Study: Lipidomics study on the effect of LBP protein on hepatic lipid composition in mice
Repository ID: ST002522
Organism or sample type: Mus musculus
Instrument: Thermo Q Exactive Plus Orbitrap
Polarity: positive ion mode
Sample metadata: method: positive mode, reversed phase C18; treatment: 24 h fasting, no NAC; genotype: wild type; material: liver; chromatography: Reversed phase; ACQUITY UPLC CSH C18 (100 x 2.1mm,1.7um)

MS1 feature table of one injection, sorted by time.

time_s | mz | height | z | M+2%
473 | 301.2250 | 5.7e6 | - | -
473 | 784.5518 | 3.4e6 | - | -
473 | 874.7838 | 1.6e6 | - | -
475 | 842.5887 | 5.9e6 | 1 | 23
475 | 1518.0503 | 4.4e6 | 1 | -
475 | 896.5630 | 2.0e6 | - | -
475 | 1542.0500 | 2.0e6 | 1 | -
475 | 1550.0213 | 1.8e6 | 1 | -
475 | 836.5383 | 1.2e6 | - | -
476 | 726.5295 | 9.1e6 | 1 | -
476 | 1503.0605 | 4.4e6 | 1 | 44
476 | 1553.0739 | 3.3e6 | 1 | -
476 | 621.4877 | 2.3e6 | - | -
476 | 1485.0157 | 2.1e6 | - | -
476 | 1524.0048 | 2.0e6 | - | -
476 | 850.5958 | 1.4e6 | - | -
476 | 648.5189 | 1.3e6 | - | -
477 | 681.4710 | 6.2e6 | - | -
477 | 688.4901 | 4.6e6 | 1 | -
477 | 811.5735 | 3.0e6 | - | -
477 | 769.4962 | 2.7e6 | - | -
477 | 774.5637 | 1.3e6 | - | -
477 | 1487.0244 | 1.2e6 | - | -
478 | 1588.1269 | 1.1e7 | 1 | 45
478 | 718.5373 | 5.0e6 | 1 | -
478 | 313.2725 | 1.3e6 | - | -
479 | 1529.0755 | 9.9e6 | 1 | 54
479 | 719.5698 | 8.2e6 | 1 | -
479 | 782.1808 | 2.9e6 | - | -
480 | 301.2304 | 6.8e6 | - | -
480 | 1570.0794 | 4.0e6 | 1 | 71
480 | 783.4611 | 3.6e6 | - | -
480 | 734.5783 | 1.3e6 | - | -
481 | 1550.1125 | 1.1e7 | 1 | 50
481 | 1555.0889 | 3.9e6 | 1 | 31
481 | 782.9457 | 1.8e6 | - | -
481 | 794.0628 | 1.3e6 | - | -
481 | 482.3233 | 1.1e6 | - | -
482 | 1532.0682 | 5.9e6 | 1 | 66
482 | 1574.1085 | 1.8e6 | - | -
482 | 783.1804 | 1.3e6 | - | -
482 | 776.7332 | 1.1e6 | - | -
484 | 790.5597 | 1.8e7 | 1 | -
484 | 601.5186 | 9.0e6 | 1 | -
484 | 602.4770 | 6.0e6 | 1 | -
484 | 773.5307 | 3.7e6 | - | -
484 | 301.2214 | 2.8e6 | - | -
484 | 820.5240 | 2.0e6 | - | -
484 | 1517.0544 | 1.7e6 | - | -
484 | 850.5935 | 1.4e6 | - | -
485 | 890.5729 | 1.5e7 | 1 | 15
485 | 652.4933 | 8.1e6 | 1 | -
485 | 613.5183 | 6.8e6 | 1 | -
485 | 1496.0623 | 5.4e6 | 1 | 46
485 | 826.5947 | 4.6e6 | 1 | -
485 | 873.5461 | 4.0e6 | 1 | -
485 | 872.5627 | 3.9e6 | - | -
485 | 810.5235 | 1.7e6 | - | -
485 | 736.4903 | 1.2e6 | - | -
486 | 678.5089 | 7.5e6 | - | -
486 | 814.5351 | 5.9e6 | 1 | 25
486 | 573.4864 | 2.0e6 | - | -
486 | 1615.1481 | 1.3e6 | - | -
486 | 822.5261 | 1.1e6 | - | -
486 | 524.3704 | 1.1e6 | - | -
486 | 337.2725 | 1.1e6 | - | -
487 | 1546.0819 | 8.2e6 | 1 | 45
487 | 882.5985 | 7.4e6 | 1 | 17
487 | 816.5871 | 6.9e6 | 1 | -
487 | 740.5576 | 3.4e6 | - | -
487 | 1479.0205 | 2.8e6 | - | -
487 | 1576.1262 | 1.9e6 | 1 | -
487 | 663.4532 | 1.5e6 | - | -
487 | 1558.0908 | 1.5e6 | 1 | 66
488 | 339.2885 | 6.8e6 | 1 | -
488 | 623.5031 | 4.5e6 | 1 | -
488 | 1528.0339 | 3.8e6 | 1 | -
488 | 1502.0173 | 3.5e6 | 1 | -
488 | 775.5470 | 2.9e6 | - | -
488 | 786.5036 | 2.6e6 | - | -
488 | 822.5978 | 2.5e6 | - | -
488 | 800.5414 | 1.6e6 | - | -
489 | 597.4869 | 1.4e6 | - | -
489 | 811.5310 | 1.0e6 | - | -
490 | 778.5330 | 1.5e7 | 1 | -
490 | 1538.1133 | 1.5e7 | 1 | -
490 | 1520.0665 | 1.1e7 | 1 | 46
490 | 1494.0502 | 6.3e6 | 1 | -
490 | 1541.1282 | 2.6e6 | - | -
490 | 1470.0527 | 1.9e6 | - | -
492 | 578.4766 | 5.8e6 | - | -
492 | 703.5744 | 5.6e6 | 1 | -
492 | 1526.1142 | 3.4e6 | - | -
492 | 1534.0759 | 2.8e6 | - | -
492 | 858.5994 | 2.7e6 | 1 | -
492 | 1536.0930 | 1.6e6 | - | -
492 | 1482.0503 | 1.1e6 | - | -
493 | 766.5704 | 2.6e6 | - | -
493 | 820.5835 | 2.6e6 | - | -
494 | 1589.1337 | 8.2e6 | 1 | -
